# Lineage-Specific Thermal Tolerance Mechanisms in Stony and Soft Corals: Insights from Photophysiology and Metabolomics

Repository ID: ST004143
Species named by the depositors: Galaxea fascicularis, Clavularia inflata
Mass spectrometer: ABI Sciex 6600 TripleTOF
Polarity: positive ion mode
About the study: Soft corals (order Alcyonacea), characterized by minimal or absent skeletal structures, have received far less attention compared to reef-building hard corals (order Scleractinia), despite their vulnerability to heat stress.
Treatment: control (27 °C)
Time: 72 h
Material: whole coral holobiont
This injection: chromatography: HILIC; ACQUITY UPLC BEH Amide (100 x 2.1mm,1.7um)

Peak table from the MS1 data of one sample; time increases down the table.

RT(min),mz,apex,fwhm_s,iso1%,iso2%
0.62,644.229,1.2e7,2,-,-
0.62,451.342,9.7e6,4,-,-
0.62,321.108,9.6e6,7,-,-
0.62,105.070,8.6e6,9,-,-
0.62,556.291,6.1e6,4,-,-
0.62,431.148,5.5e6,3,-,-
0.62,517.368,4.6e6,5,-,-
0.62,303.232,3.9e6,7,-,-
0.63,245.056,1.5e7,4,-,-
0.63,251.066,1.5e7,5,-,-
0.63,434.156,1.4e7,3,-,-
0.63,347.124,1.4e7,4,-,-
0.63,166.014,1.3e7,9,-,-
0.63,396.140,9.2e6,5,-,-
0.63,402.187,7.8e6,3,-,-
0.63,635.220,7.0e6,5,-,-
0.63,549.249,6.9e6,3,-,-
0.63,201.030,5.4e6,3,-,-
0.64,525.220,1.5e7,9,-,-
0.64,628.234,1.3e7,3,-,-
0.64,219.040,1.2e7,4,-,-
0.64,364.150,9.5e6,9,-,-
0.64,261.087,9.5e6,5,-,-
0.64,539.235,9.4e6,7,-,-
0.64,203.045,9.3e6,3,-,-
0.64,445.195,7.7e6,4,-,-
0.64,567.230,6.8e6,6,-,-
0.64,205.061,6.8e6,4,-,-
0.64,262.217,5.2e6,3,-,-
0.65,317.134,1.5e7,2,-,-
0.65,217.122,1.4e7,3,-,-
0.65,423.326,1.4e7,3,-,-
0.65,399.140,1.3e7,3,-,-
0.65,291.061,1.3e7,3,-,-
0.65,276.108,1.2e7,4,-,-
0.65,231.040,1.2e7,3,-,-
0.65,328.103,1.1e7,3,-,-
0.65,475.342,1.0e7,3,-,-
0.65,175.050,1.0e7,5,-,-
0.65,365.268,8.3e6,3,-,-
